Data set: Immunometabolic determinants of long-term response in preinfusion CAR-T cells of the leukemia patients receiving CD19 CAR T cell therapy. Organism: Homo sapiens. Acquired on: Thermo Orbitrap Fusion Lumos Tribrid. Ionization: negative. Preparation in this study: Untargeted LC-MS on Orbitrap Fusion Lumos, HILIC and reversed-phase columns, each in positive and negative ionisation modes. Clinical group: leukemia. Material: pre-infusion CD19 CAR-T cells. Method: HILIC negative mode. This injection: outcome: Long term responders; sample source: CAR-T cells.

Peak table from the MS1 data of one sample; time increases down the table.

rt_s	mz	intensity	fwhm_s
607	121.0295	1.9e5	8
607	505.9882	3.5e4	44
607	202.0488	3.0e4	6
608	111.0088	1.4e5	9
608	286.8982	4.6e4	69
608	114.0276	3.6e4	65
608	403.4281	4.0e4	9
608	336.8873	3.5e4	62
609	202.0581	7.2e4	10
610	124.1219	1.9e5	4
610	73.0295	1.7e5	14
610	111.0088	1.3e5	3
611	116.0255	1.6e5	18
612	111.0201	3.3e5	25
612	128.0354	2.0e5	5
613	266.9467	3.5e4	75
614	308.8870	5.0e4	79
614	111.0088	1.2e5	5
616	128.0353	1.7e5	3
616	106.0411	1.7e5	20
616	202.4732	4.5e4	14
617	91.0302	1.5e5	6
617	109.0408	1.4e5	39
618	88.0040	2.4e5	11
618	202.0899	1.7e5	4
618	112.0153	6.3e4	120
618	202.0508	4.0e4	3
619	208.9208	9.0e4	89
619	201.6832	4.5e4	10
619	73.0295	1.7e5	283
619	111.0088	1.2e5	32
621	202.0517	4.7e4	3
621	124.1219	2.0e5	4
621	134.0361	4.0e4	79
623	202.0901	1.2e5	4
623	175.0248	6.0e4	3
623	188.9494	2.9e4	26
624	91.0302	1.8e5	5
624	83.0251	1.8e5	26
625	202.4763	3.2e4	4
626	91.0302	1.6e5	3
629	106.0411	2.5e5	11
629	91.0302	1.6e5	4
630	124.1219	1.9e5	11
630	202.0900	1.7e5	17
630	230.9800	1.2e5	125
630	249.9780	4.6e4	41
630	124.0516	3.4e4	82
631	148.0517	2.9e4	31
631	115.0401	2.1e5	17
631	215.9598	7.7e4	107
631	202.0456	3.4e4	12
631	269.9425	3.2e4	73
633	91.0302	1.6e5	3
634	109.0408	2.0e5	30
634	122.0360	4.0e4	23
634	88.0040	2.3e5	8
634	247.9562	5.3e4	23
634	107.0251	3.1e4	30
635	291.9887	9.7e4	34
635	202.0963	7.2e4	14
638	111.0200	3.4e5	4
638	91.0302	1.7e5	11
638	85.0043	2.6e5	9
638	292.9133	1.3e5	109
638	245.9436	5.3e4	97
638	82.0298	3.7e4	51
639	202.0475	3.6e4	4
639	188.9858	3.0e4	94
640	202.0485	3.1e4	2
640	88.0040	2.3e5	4
640	128.0354	1.9e5	11
640	233.9784	1.2e5	117
641	242.9664	3.5e4	75
641	202.0582	6.3e4	4
641	240.9695	5.4e4	79
641	270.8476	2.9e4	67
642	128.0354	1.8e5	3
643	124.1220	2.0e5	7
643	115.0401	1.9e5	5
644	374.9162	4.1e4	105
644	330.8691	4.0e4	105
644	121.0296	2.0e5	8
644	202.0488	2.9e4	4
645	202.0612	1.3e5	12
645	218.9597	4.1e4	97
645	382.8825	3.7e4	76
646	88.0040	2.6e5	8
646	128.0353	2.2e5	3
646	124.1219	2.0e5	6
646	96.9761	4.0e4	12
647	115.0401	1.9e5	3
648	236.9712	1.2e5	153
648	314.9785	9.8e4	107
648	202.4722	3.8e4	10
649	115.0401	2.0e5	3
649	91.0301	1.6e5	6
649	122.0248	1.5e5	123
649	223.0199	5.1e4	44
649	305.0231	3.1e4	4
